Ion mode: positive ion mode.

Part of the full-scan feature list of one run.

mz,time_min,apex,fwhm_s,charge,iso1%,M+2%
633.616,15.89,1.9e1,12,-,-,-
675.646,15.89,1.6e1,5,-,-,-
643.584,15.89,1.4e1,4,-,-,-
541.559,15.89,1.3e1,8,-,-,-
841.574,15.89,8.1e0,4,-,-,-
638.651,15.90,3.5e1,7,-,-,-
698.671,15.90,1.5e1,5,-,-,-
391.285,15.90,1.2e1,4,-,-,-
436.356,15.90,1.0e1,4,-,-,-
485.498,15.90,6.1e0,4,-,-,-
624.639,15.91,3.0e1,5,-,-,-
662.664,15.91,2.6e1,7,-,-,-
616.586,15.91,2.4e1,3,-,-,-
577.555,15.91,2.2e1,8,-,-,-
532.477,15.91,1.7e1,6,-,-,-
558.501,15.91,1.4e1,3,-,-,-
124.089,15.91,7.1e0,6,-,-,-
578.572,15.91,3.7e1,3,-,-,-
548.519,15.91,2.7e1,10,-,-,-
512.520,15.91,2.2e1,5,-,-,-
603.546,15.91,1.6e1,4,-,-,-
611.625,15.91,1.5e1,5,-,-,-
691.693,15.91,1.4e1,5,-,-,-
504.454,15.91,7.1e0,5,-,-,-
110.020,15.91,7.1e0,5,-,-,-
650.664,15.92,3.7e1,7,-,-,-
593.569,15.92,2.6e1,4,-,-,-
579.578,15.92,2.6e1,4,-,-,-
115.963,15.92,2.1e1,3,-,-,-
539.533,15.92,1.7e1,3,-,-,-
138.983,15.92,9.3e0,4,-,-,-
646.631,15.93,3.7e1,4,-,-,-
604.579,15.93,3.6e1,29,-,-,-
540.558,15.93,3.0e1,6,-,-,-
526.539,15.93,2.6e1,7,-,-,-
598.525,15.93,1.6e1,3,-,-,-
511.513,15.93,1.3e1,5,-,-,-
492.443,15.93,9.1e0,3,-,-,-
397.289,15.93,9.1e0,8,-,-,-
186.986,15.94,3.1e1,5,-,-,-
632.607,15.94,2.8e1,3,-,-,-
534.498,15.94,2.4e1,5,-,-,-
600.545,15.94,2.0e1,4,-,-,-
726.684,15.94,9.1e0,4,-,-,-
582.592,15.95,3.0e1,4,-,-,-
607.604,15.95,2.4e1,4,-,-,-
690.701,15.95,1.7e1,7,-,-,-
546.498,15.95,1.7e1,5,-,-,-
518.475,15.95,1.1e1,5,-,-,-
622.631,15.96,3.1e1,5,-,-,-
524.527,15.96,2.7e1,5,-,-,-
101.512,15.96,1.7e1,5,-,-,-
680.691,15.96,1.6e1,5,-,-,-
112.093,15.96,1.2e1,5,-,-,-
286.907,15.96,1.1e1,5,-,-,-
456.460,15.96,9.1e0,5,-,-,-
421.367,15.96,6.1e0,5,-,-,-
560.528,15.97,2.2e1,7,-,-,-
413.271,15.97,2.1e1,10,-,-,-
145.953,15.97,2.0e1,5,-,-,-
521.489,15.97,1.5e1,4,-,-,-
101.506,15.97,1.3e1,4,-,-,-
637.295,15.97,1.0e1,3,-,-,-
574.538,15.97,2.8e1,6,-,-,-
710.690,15.97,1.1e1,4,-,-,-
610.629,15.98,2.8e1,3,-,-,-
567.559,15.98,2.6e1,6,-,-,-
589.557,15.98,1.6e1,4,-,-,-
928.230,15.98,1.2e1,7,-,-,-
165.999,15.98,9.1e0,7,-,-,-
492.456,15.98,8.1e0,4,-,-,-
552.553,15.99,3.7e1,3,-,-,-
588.546,15.99,3.6e1,14,-,-,-
688.665,15.99,1.7e1,7,-,-,-
217.104,15.99,1.4e1,6,-,-,-
468.459,15.99,8.1e0,5,-,-,-
602.559,16.00,3.0e1,16,-,-,-
562.538,16.00,2.8e1,8,-,-,-
228.199,16.00,1.3e1,3,-,-,-
185.993,16.00,6.1e0,4,-,-,-
604.587,16.01,3.7e1,5,-,-,-
540.528,16.01,3.2e1,4,-,-,-
612.626,16.01,2.3e1,4,-,-,-
700.667,16.01,1.9e1,5,-,-,-
250.177,16.01,1.3e1,3,-,-,-
504.454,16.01,1.2e1,4,-,-,-
716.668,16.01,9.1e0,4,-,-,-
716.200,16.01,8.1e0,7,-,-,-
676.676,16.02,2.1e1,5,-,-,-
558.499,16.02,1.6e1,5,-,-,-
584.622,16.02,1.5e1,6,-,-,-
508.477,16.02,2.9e1,7,-,-,-
660.641,16.02,2.8e1,7,-,-,-
661.631,16.02,1.6e1,5,-,-,-
149.937,16.02,1.0e1,5,-,-,-
605.575,16.03,2.6e1,7,-,-,-
664.676,16.04,2.9e1,3,-,-,-
609.608,16.04,2.7e1,12,-,-,-
495.476,16.04,1.2e1,5,-,-,-
171.149,16.04,8.1e0,5,-,-,-
553.565,16.05,2.4e1,6,-,-,-
629.566,16.05,2.1e1,5,-,-,-
484.487,16.05,1.5e1,3,-,-,-
704.709,16.06,1.8e1,4,-,-,-
928.250,16.06,1.2e1,5,-,-,-
170.106,16.06,8.1e0,4,-,-,-
595.587,16.07,2.5e1,9,-,-,-
575.525,16.07,2.2e1,9,-,-,-
631.594,16.07,2.2e1,4,-,-,-
537.508,16.07,1.7e1,3,-,-,-
136.022,16.07,1.4e1,4,-,-,-
709.745,16.07,1.0e1,4,-,-,-
113.518,16.07,4.1e0,5,-,-,-
560.511,16.07,2.5e1,5,-,-,-
715.204,16.07,1.7e1,7,-,-,-
671.601,16.07,1.6e1,7,-,-,-
497.487,16.07,1.1e1,4,-,-,-
173.078,16.07,8.1e0,4,-,-,-
758.757,16.07,5.1e0,3,-,-,-
588.542,16.08,3.5e1,12,-,-,-
103.962,16.08,2.5e1,6,-,-,-
672.647,16.08,2.0e1,5,-,-,-
551.539,16.08,2.0e1,5,-,-,-
587.518,16.08,1.7e1,3,-,-,-
102.090,16.08,1.2e1,8,-,-,-
146.985,16.09,3.7e1,12,-,-,-
539.530,16.09,2.3e1,7,-,-,-
683.623,16.09,1.7e1,4,-,-,-
100.012,16.09,1.6e1,10,-,-,-
149.028,16.09,1.3e1,4,-,-,-
599.502,16.09,1.2e1,5,-,-,-
101.507,16.09,9.7e0,4,-,-,-
524.516,16.11,2.8e1,6,-,-,-
145.959,16.11,1.8e1,9,-,-,-
480.439,16.11,1.1e1,4,-,-,-
525.525,16.12,2.4e1,4,-,-,-
733.720,16.12,7.7e0,3,-,-,-
576.553,16.13,3.8e1,3,-,-,-
537.488,16.13,2.2e1,4,-,-,-
520.476,16.13,2.0e1,4,-,-,-
547.513,16.13,1.5e1,6,-,-,-
541.563,16.13,1.2e1,5,-,-,-
157.085,16.13,1.1e1,7,-,-,-
724.678,16.13,1.1e1,5,-,-,-
636.638,16.13,3.7e1,2,-,-,-
591.561,16.13,2.7e1,10,-,-,-
572.509,16.13,1.1e1,4,-,-,-
507.470,16.13,9.4e0,7,-,-,-
510.507,16.14,2.0e1,5,-,-,-
715.196,16.14,1.6e1,7,-,-,-
558.490,16.14,1.4e1,5,-,-,-
604.575,16.15,3.6e1,15,-,-,-
536.515,16.15,3.0e1,6,-,-,-
182.194,16.15,2.2e1,10,-,-,-
101.509,16.15,1.1e1,6,-,-,-
574.533,16.16,3.6e1,3,-,-,-
140.996,16.16,3.5e1,4,-,-,-
662.659,16.16,3.2e1,16,-,-,-
692.699,16.16,2.4e1,9,-,-,-
666.674,16.16,2.4e1,5,-,-,-
644.616,16.16,2.0e1,4,-,-,-
642.592,16.16,1.9e1,8,-,-,-
544.496,16.16,8.1e0,6,-,-,-
543.579,16.16,7.1e0,5,-,-,-
337.325,16.17,3.2e1,5,-,-,-
243.884,16.18,3.1e1,4,-,-,-
571.477,16.18,1.2e1,4,-,-,-
171.150,16.18,8.1e0,10,-,-,-
614.546,16.18,2.7e1,4,-,-,-
603.564,16.18,2.5e1,15,-,-,-
577.552,16.18,2.2e1,4,-,-,-
563.524,16.18,2.2e1,5,-,-,-
746.696,16.18,1.4e1,5,-,-,-
149.024,16.18,1.0e1,7,-,-,-
711.656,16.18,9.1e0,3,-,-,-
579.551,16.19,3.0e1,4,-,-,-
646.624,16.19,2.7e1,6,-,-,-
598.624,16.19,1.6e1,8,-,-,-
613.529,16.19,1.4e1,6,-,-,-
677.665,16.19,1.4e1,5,-,-,-
384.351,16.19,1.1e1,4,-,-,-
661.633,16.20,2.1e1,5,-,-,-
656.616,16.20,1.9e1,5,-,-,-
625.576,16.20,1.6e1,4,-,-,-
683.656,16.20,1.1e1,6,-,-,-
616.580,16.21,3.2e1,11,-,-,-
569.578,16.21,2.0e1,4,-,-,-
685.656,16.21,2.0e1,6,-,-,-
705.665,16.21,1.4e1,4,-,-,-
112.091,16.21,1.4e1,6,-,-,-
590.555,16.22,3.3e1,6,-,-,-
182.967,16.22,2.4e1,6,-,-,-
551.533,16.22,2.1e1,9,-,-,-
518.473,16.22,1.1e1,3,-,-,-
522.501,16.23,2.6e1,11,-,-,-
406.333,16.23,2.5e1,18,-,-,-
103.957,16.23,2.2e1,8,-,-,-
496.497,16.23,1.7e1,3,-,-,-
523.497,16.23,1.4e1,9,-,-,-
673.630,16.23,1.4e1,4,-,-,-
768.702,16.23,8.4e0,6,-,-,-
443.340,16.23,7.1e0,5,-,-,-
102.132,16.24,2.7e1,4,-,-,-
672.644,16.24,2.2e1,8,-,-,-
656.606,16.24,1.7e1,5,-,-,-
650.640,16.24,3.2e1,5,-,-,-
445.123,16.24,3.0e1,2,-,-,-
698.634,16.24,1.7e1,4,-,-,-
721.594,16.24,9.2e0,5,-,-,-
644.606,16.25,2.9e1,7,-,-,-
113.015,16.25,1.6e1,4,-,-,-
683.636,16.25,1.3e1,3,-,-,-
539.522,16.25,1.3e1,5,-,-,-
215.128,16.25,1.3e1,6,-,-,-
310.310,16.25,1.2e1,3,-,-,-
250.181,16.25,1.1e1,3,-,-,-
595.171,16.25,1.0e1,3,-,-,-
236.164,16.25,7.1e0,7,-,-,-
114.016,16.25,5.1e0,3,-,-,-
631.204,16.26,3.8e1,4,-,-,-
567.575,16.26,2.5e1,5,-,-,-
647.621,16.26,2.4e1,5,-,-,-
512.508,16.26,2.2e1,9,-,-,-
680.703,16.26,1.9e1,6,-,-,-
583.612,16.26,1.3e1,5,-,-,-
505.460,16.26,9.1e0,3,-,-,-
609.615,16.27,2.3e1,6,-,-,-
637.641,16.27,2.3e1,4,-,-,-
100.016,16.27,1.5e1,5,-,-,-
611.506,16.27,1.0e1,4,-,-,-
477.414,16.27,6.1e0,3,-,-,-
596.601,16.28,3.3e1,4,-,-,-
624.639,16.28,2.7e1,3,-,-,-
591.553,16.28,2.7e1,8,-,-,-
577.549,16.28,2.7e1,4,-,-,-
623.619,16.28,2.7e1,13,-,-,-
558.507,16.28,1.4e1,4,-,-,-
494.816,16.28,9.2e0,3,-,-,-
622.628,16.29,3.7e1,9,-,-,-
586.540,16.29,1.7e1,4,-,-,-
142.991,16.29,1.1e1,4,-,-,-
505.439,16.29,8.1e0,3,-,-,-
570.590,16.29,2.1e1,4,-,-,-
561.514,16.29,1.7e1,4,-,-,-
538.524,16.30,3.5e1,4,-,-,-
102.128,16.30,3.3e1,9,-,-,-
536.522,16.30,3.2e1,4,-,-,-
648.636,16.30,3.1e1,5,-,-,-
593.570,16.30,3.0e1,3,-,-,-
635.615,16.30,2.5e1,3,-,-,-
642.610,16.30,2.2e1,5,-,-,-
503.428,16.30,1.3e1,6,-,-,-
527.529,16.30,1.1e1,5,-,-,-
487.367,16.30,8.4e0,3,-,-,-
544.493,16.30,6.1e0,3,-,-,-
576.542,16.31,2.9e1,6,-,-,-
664.657,16.31,2.7e1,7,-,-,-
579.562,16.31,2.5e1,9,-,-,-
336.327,16.31,2.0e1,5,-,-,-
508.493,16.31,1.9e1,8,-,-,-
738.706,16.31,9.1e0,5,-,-,-
562.537,16.32,3.7e1,5,-,-,-
645.572,16.32,1.8e1,7,-,-,-
607.588,16.33,3.2e1,7,-,-,-
664.680,16.33,2.3e1,5,-,-,-
600.536,16.33,1.5e1,4,-,-,-
494.470,16.33,1.4e1,5,-,-,-
105.958,16.33,1.1e1,5,-,-,-
101.509,16.33,8.1e0,4,-,-,-
550.537,16.34,3.6e1,7,-,-,-
624.644,16.34,2.9e1,4,-,-,-
611.177,16.34,2.3e1,3,-,-,-
141.992,16.34,1.6e1,3,-,-,-
145.959,16.34,1.3e1,6,-,-,-
593.574,16.35,3.4e1,7,-,-,-
588.529,16.35,2.9e1,6,-,-,-
686.667,16.35,2.4e1,3,-,-,-
525.512,16.35,1.6e1,3,-,-,-
541.562,16.35,1.5e1,4,-,-,-
468.448,16.35,1.0e1,6,-,-,-
173.081,16.35,9.1e0,3,-,-,-
720.724,16.35,8.7e0,6,-,-,-
184.985,16.35,3.1e1,6,-,-,-
563.527,16.35,2.0e1,3,-,-,-
561.501,16.35,1.9e1,6,-,-,-
102.090,16.35,1.4e1,3,-,-,-
672.618,16.35,1.4e1,6,-,-,-
540.553,16.36,2.4e1,3,-,-,-
690.687,16.36,2.2e1,4,-,-,-
149.022,16.37,1.2e1,9,-,-,-
568.562,16.38,3.2e1,4,1,49,-
184.989,16.38,2.8e1,6,-,-,-
616.572,16.38,2.6e1,7,-,-,-
613.182,16.38,1.6e1,5,-,-,-
610.621,16.39,3.3e1,5,-,-,-
538.535,16.39,3.0e1,4,-,-,-
663.642,16.39,2.5e1,4,-,-,-
623.626,16.39,2.4e1,3,-,-,-
182.194,16.39,2.3e1,5,-,-,-
591.573,16.39,2.2e1,6,-,-,-
659.612,16.39,2.0e1,4,-,-,-
399.289,16.39,1.4e1,4,-,-,-
572.506,16.39,1.2e1,6,-,-,-
837.603,16.39,1.0e1,3,-,-,-
575.410,16.39,7.3e0,3,-,-,-
662.661,16.40,2.4e1,3,-,-,-
638.671,16.40,2.0e1,5,-,-,-
539.535,16.40,1.9e1,15,-,-,-
102.086,16.40,1.4e1,3,-,-,-
590.558,16.40,3.6e1,11,-,-,-
611.186,16.40,3.5e1,8,-,-,-
600.548,16.40,2.1e1,5,-,-,-
692.701,16.40,1.5e1,4,-,-,-
511.501,16.40,1.2e1,4,-,-,-
113.015,16.40,1.1e1,4,-,-,-
623.522,16.40,9.1e0,5,-,-,-
568.578,16.41,3.6e1,5,-,-,-
552.553,16.41,3.2e1,4,-,-,-
554.565,16.41,2.6e1,6,-,-,-
546.484,16.41,1.5e1,9,-,-,-
552.538,16.42,3.3e1,16,-,-,-
593.567,16.42,3.1e1,4,-,-,-
143.962,16.42,2.8e1,11,-,-,-
310.317,16.42,1.1e1,8,-,-,-
243.886,16.43,2.3e1,12,-,-,-
105.955,16.43,1.7e1,6,-,-,-
520.474,16.43,1.6e1,5,-,-,-
101.514,16.43,5.1e0,6,-,-,-
758.723,16.44,1.5e1,5,-,-,-
495.462,16.44,1.1e1,3,-,-,-
577.550,16.45,2.0e1,7,-,-,-
615.580,16.45,1.9e1,4,-,-,-
561.522,16.45,1.8e1,6,-,-,-
140.997,16.45,1.6e1,3,-,-,-
639.213,16.45,1.1e1,6,-,-,-
124.090,16.45,1.0e1,4,-,-,-
588.536,16.46,2.8e1,10,-,-,-
273.172,16.46,2.6e1,8,-,-,-
100.507,16.46,2.2e1,6,-,-,-
443.321,16.46,1.6e1,7,-,-,-
537.507,16.46,1.1e1,3,-,-,-
113.018,16.46,1.0e1,4,-,-,-
229.137,16.46,9.8e0,2,-,-,-
716.199,16.46,5.1e0,7,-,-,-
560.519,16.47,1.9e1,4,-,-,-
549.527,16.47,1.8e1,4,-,-,-
640.600,16.47,1.6e1,4,-,-,-
744.560,16.47,1.1e1,4,-,-,-
624.634,16.48,2.8e1,5,-,-,-
496.488,16.48,1.7e1,4,-,-,-
543.469,16.48,6.4e0,5,-,-,-
595.595,16.49,2.4e1,6,-,-,-
574.544,16.49,2.1e1,5,-,-,-
140.997,16.49,1.6e1,4,-,-,-
129.988,16.49,1.3e1,7,-,-,-
492.447,16.49,1.1e1,7,-,-,-
171.151,16.49,1.1e1,5,-,-,-
648.637,16.50,2.9e1,3,-,-,-
359.229,16.50,1.1e1,4,-,-,-
538.519,16.51,2.7e1,8,-,-,-
611.196,16.51,2.4e1,3,-,-,-
666.697,16.51,1.7e1,3,-,-,-
658.635,16.51,1.6e1,4,-,-,-
548.519,16.51,2.8e1,6,-,-,-
714.685,16.51,1.6e1,4,-,-,-
789.719,16.51,7.1e0,6,-,-,-
609.609,16.52,2.6e1,6,-,-,-
610.608,16.52,2.2e1,4,-,-,-
717.660,16.52,1.8e1,4,-,-,-
619.591,16.53,2.7e1,3,-,-,-
184.985,16.53,2.4e1,5,-,-,-
747.703,16.53,1.3e1,5,1,69,-
223.983,16.53,1.1e1,4,-,-,-
693.597,16.53,9.1e0,6,-,-,-
273.169,16.54,2.9e1,9,-,-,-
565.540,16.54,2.5e1,6,-,-,-
540.550,16.54,2.4e1,8,-,-,-
661.612,16.54,2.0e1,3,-,-,-
724.662,16.54,1.0e1,4,-,-,-
741.633,16.54,7.1e0,5,-,-,-
566.561,16.55,3.5e1,19,-,-,-
632.611,16.55,3.1e1,5,-,-,-
649.651,16.55,2.8e1,4,-,-,-
534.498,16.55,2.2e1,12,-,-,-
706.698,16.55,2.0e1,6,-,-,-
597.609,16.55,1.7e1,5,-,-,-
559.497,16.55,1.2e1,4,-,-,-
182.194,16.56,2.6e1,4,-,-,-
549.517,16.56,1.6e1,3,-,-,-
105.959,16.56,1.3e1,6,-,-,-
641.580,16.56,1.3e1,2,-,-,-
660.625,16.57,2.4e1,4,-,-,-
217.111,16.57,1.6e1,6,-,-,-
170.098,16.57,1.5e1,9,-,-,-
699.635,16.57,1.5e1,4,-,-,-
562.537,16.57,2.6e1,6,-,-,-
574.518,16.57,2.0e1,2,-,-,-
698.658,16.57,1.9e1,6,-,-,-
642.581,16.57,1.5e1,5,-,-,-
561.511,16.57,1.4e1,5,-,-,-
